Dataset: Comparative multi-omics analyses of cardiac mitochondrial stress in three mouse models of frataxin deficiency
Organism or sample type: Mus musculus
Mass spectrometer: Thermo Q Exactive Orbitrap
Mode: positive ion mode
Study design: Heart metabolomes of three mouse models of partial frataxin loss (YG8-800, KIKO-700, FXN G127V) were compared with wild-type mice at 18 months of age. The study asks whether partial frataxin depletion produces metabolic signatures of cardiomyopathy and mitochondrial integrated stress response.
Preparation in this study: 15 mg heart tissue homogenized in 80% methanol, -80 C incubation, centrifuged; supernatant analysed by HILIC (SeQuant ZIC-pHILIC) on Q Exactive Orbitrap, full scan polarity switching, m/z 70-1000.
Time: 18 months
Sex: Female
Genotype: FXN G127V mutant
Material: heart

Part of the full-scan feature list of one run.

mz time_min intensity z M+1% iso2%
277.077 6.73 8.5e4 - - -
334.081 6.73 5.7e4 - - -
284.147 6.73 4.0e4 - - -
222.149 6.73 3.3e4 - - -
146.980 6.73 2.7e4 - - -
226.074 6.73 2.7e4 - - -
190.086 6.75 7.0e4 - - -
255.091 6.75 5.3e4 - - -
210.113 6.75 4.4e4 - - -
151.149 6.75 4.4e4 - - -
328.223 6.75 4.3e4 - - -
149.023 6.75 3.9e4 - - -
169.061 6.75 3.9e4 - - -
208.118 6.75 3.2e4 - - -
123.040 6.75 2.7e4 - - -
210.050 6.77 2.3e5 1 10 -
144.081 6.77 1.7e5 - - -
164.092 6.77 1.4e5 - - -
122.096 6.77 1.2e5 - - -
149.060 6.77 9.2e4 - - -
134.129 6.77 7.1e4 - - -
240.066 6.77 5.5e4 - - -
190.108 6.77 5.1e4 - - -
369.112 6.77 4.4e4 - - -
179.054 6.77 4.3e4 - - -
398.112 6.77 3.1e4 - - -
305.227 6.77 3.1e4 - - -
207.124 6.77 2.6e4 - - -
118.065 6.79 1.9e5 - - -
289.103 6.79 1.8e5 1 17 20
98.058 6.79 1.3e5 - - -
327.063 6.79 1.2e5 - - -
311.085 6.79 1.1e5 - - -
124.024 6.79 1.1e5 - - -
286.037 6.79 1.0e5 - - -
185.092 6.79 8.9e4 - - -
103.054 6.79 7.3e4 - - -
391.094 6.79 6.7e4 - - -
352.062 6.79 6.1e4 - - -
185.065 6.79 4.9e4 - - -
330.037 6.79 4.8e4 - - -
131.049 6.79 4.3e4 - - -
245.060 6.79 4.3e4 - - -
203.223 6.79 4.1e4 - - -
83.058 6.79 3.9e4 - - -
107.070 6.79 3.4e4 - - -
197.009 6.79 3.3e4 - - -
148.994 6.79 3.2e4 - - -
181.097 6.79 3.1e4 - - -
170.097 6.79 3.0e4 - - -
444.025 6.79 2.9e4 - - -
146.060 6.79 2.8e4 - - -
207.113 6.82 1.9e5 - - -
247.004 6.82 9.5e4 - - -
368.040 6.82 6.1e4 - - -
162.055 6.82 5.2e4 - - -
192.102 6.82 5.2e4 - - -
270.059 6.82 4.7e4 - - -
428.048 6.82 4.5e4 - - -
181.020 6.82 4.2e4 - - -
254.996 6.82 3.9e4 - - -
183.025 6.82 3.7e4 - - -
322.235 6.82 3.4e4 - - -
183.033 6.82 2.9e4 - - -
168.052 6.82 2.9e4 - - -
205.119 6.84 3.1e5 - - -
264.054 6.84 1.5e5 - - -
286.086 6.84 9.7e4 - - -
323.040 6.84 9.1e4 - - -
281.030 6.84 6.7e4 - - -
198.011 6.84 5.7e4 - - -
297.991 6.84 5.0e4 - - -
135.055 6.84 4.6e4 - - -
184.003 6.84 4.0e4 - - -
410.139 6.84 3.6e4 - - -
176.107 6.84 3.0e4 - - -
290.208 6.84 3.0e4 - - -
89.115 6.84 2.8e4 - - -
137.108 6.84 2.8e4 - - -
196.035 6.84 2.6e4 - - -
304.223 6.86 2.2e5 - - -
262.982 6.86 1.4e5 - - -
305.081 6.86 8.3e4 - - -
158.081 6.86 5.8e4 - - -
182.026 6.86 5.8e4 - - -
263.032 6.86 4.9e4 - - -
214.091 6.86 4.8e4 - - -
297.007 6.86 4.7e4 - - -
379.994 6.86 4.2e4 - - -
227.070 6.86 4.2e4 - - -
225.030 6.88 1.5e5 - - -
128.954 6.88 1.4e5 - - -
239.019 6.88 9.8e4 - - -
304.008 6.88 7.7e4 - - -
137.059 6.90 6.3e4 - - -
150.078 6.90 5.0e4 - - -
204.157 6.92 2.0e5 - - -
308.108 6.92 7.8e4 - - -
106.086 6.92 3.4e4 - - -
758.221 6.94 9.3e4 - - -
286.114 6.96 1.2e5 - - -
180.979 6.96 8.9e4 - - -
133.099 6.96 3.7e4 - - -
832.240 6.96 3.6e4 - - -
172.097 6.96 3.1e4 - - -
405.128 6.96 2.9e4 - - -
368.117 6.96 2.9e4 - - -
255.119 6.98 3.3e5 - - -
167.031 6.98 2.9e5 - - -
271.097 6.98 2.3e5 - - -
102.091 6.98 1.9e5 - - -
242.079 6.98 1.6e5 - - -
176.066 6.98 1.5e5 - - -
184.064 6.98 1.2e5 - - -
116.107 6.98 1.2e5 - - -
429.221 6.98 1.2e5 - - -
632.337 6.98 9.4e4 - - -
318.078 6.98 6.8e4 - - -
293.079 7.00 2.8e5 - - -
277.101 7.00 2.1e5 - - -
342.170 7.00 1.7e5 - - -
302.091 7.00 1.6e5 - - -
394.064 7.00 7.3e4 - - -
162.112 7.00 7.2e4 - - -
328.142 7.00 3.2e4 - - -
98.060 7.00 3.2e4 - - -
100.112 7.03 1.6e5 - - -
207.081 7.03 1.3e5 - - -
204.833 7.03 1.2e5 - - -
334.055 7.03 1.0e5 - - -
384.094 7.03 4.2e4 - - -
444.271 7.03 3.7e4 - - -
182.049 7.05 3.0e5 - - -
193.155 7.05 2.9e5 - - -
179.995 7.05 9.4e4 - - -
208.057 7.05 8.9e4 - - -
180.066 7.05 3.4e4 - - -
204.105 7.07 3.0e5 - - -
204.145 7.07 2.1e5 - - -
392.288 7.07 8.4e4 - - -
165.087 7.07 7.7e4 - - -
140.082 7.07 6.3e4 - - -
140.034 7.07 5.9e4 - - -
186.113 7.09 3.1e5 - - -
187.069 7.09 2.7e5 - - -
504.155 7.09 6.9e4 - - -
169.097 7.09 6.3e4 - - -
204.094 7.11 1.0e5 - - -
150.055 7.11 8.2e4 - - -
376.047 7.11 5.5e4 - - -
536.166 7.11 5.4e4 - - -
171.138 7.11 4.7e4 - - -
165.066 7.11 2.8e4 - - -
118.093 7.13 1.4e5 - - -
160.097 7.13 2.5e4 - - -
313.052 7.15 2.1e5 - - -
152.107 7.15 1.6e5 - - -
346.234 7.15 1.3e5 - - -
303.192 7.15 1.3e5 - - -
364.246 7.15 1.1e5 - - -
241.104 7.15 7.6e4 - - -
460.239 7.15 6.0e4 - - -
213.160 7.15 5.7e4 - - -
392.105 7.17 2.4e5 1 30 -
449.060 7.17 1.8e5 - - -
433.082 7.17 9.5e4 - - -
133.134 7.17 9.5e4 - - -
510.168 7.17 7.9e4 - - -
216.055 7.17 6.6e4 - - -
177.137 7.17 5.6e4 - - -
260.063 7.17 4.6e4 - - -
635.138 7.19 2.0e5 1 29 -
299.092 7.19 1.7e5 - - -
270.085 7.19 1.4e5 - - -
181.095 7.19 7.3e4 - - -
292.067 7.19 7.2e4 - - -
351.079 7.19 6.7e4 - - -
112.076 7.19 6.4e4 - - -
209.092 7.19 6.3e4 - - -
794.226 7.19 6.0e4 1 33 -
216.143 7.19 5.9e4 - - -
288.192 7.19 4.8e4 - - -
113.035 7.19 4.5e4 - - -
164.082 7.19 4.4e4 - - -
778.249 7.19 4.2e4 - - -
156.042 7.21 2.6e5 - - -
202.108 7.21 2.4e5 - - -
526.147 7.21 1.6e5 - - -
575.125 7.21 1.4e5 - - -
154.053 7.21 1.3e5 - - -
184.097 7.21 1.2e5 - - -
581.133 7.21 1.1e5 - - -
619.160 7.21 1.1e5 1 41 -
159.028 7.21 9.8e4 - - -
160.062 7.21 7.2e4 - - -
390.162 7.21 6.8e4 - - -
657.119 7.21 5.5e4 - - -
333.110 7.21 5.2e4 - - -
102.034 7.21 4.8e4 - - -
182.081 7.21 4.6e4 - - -
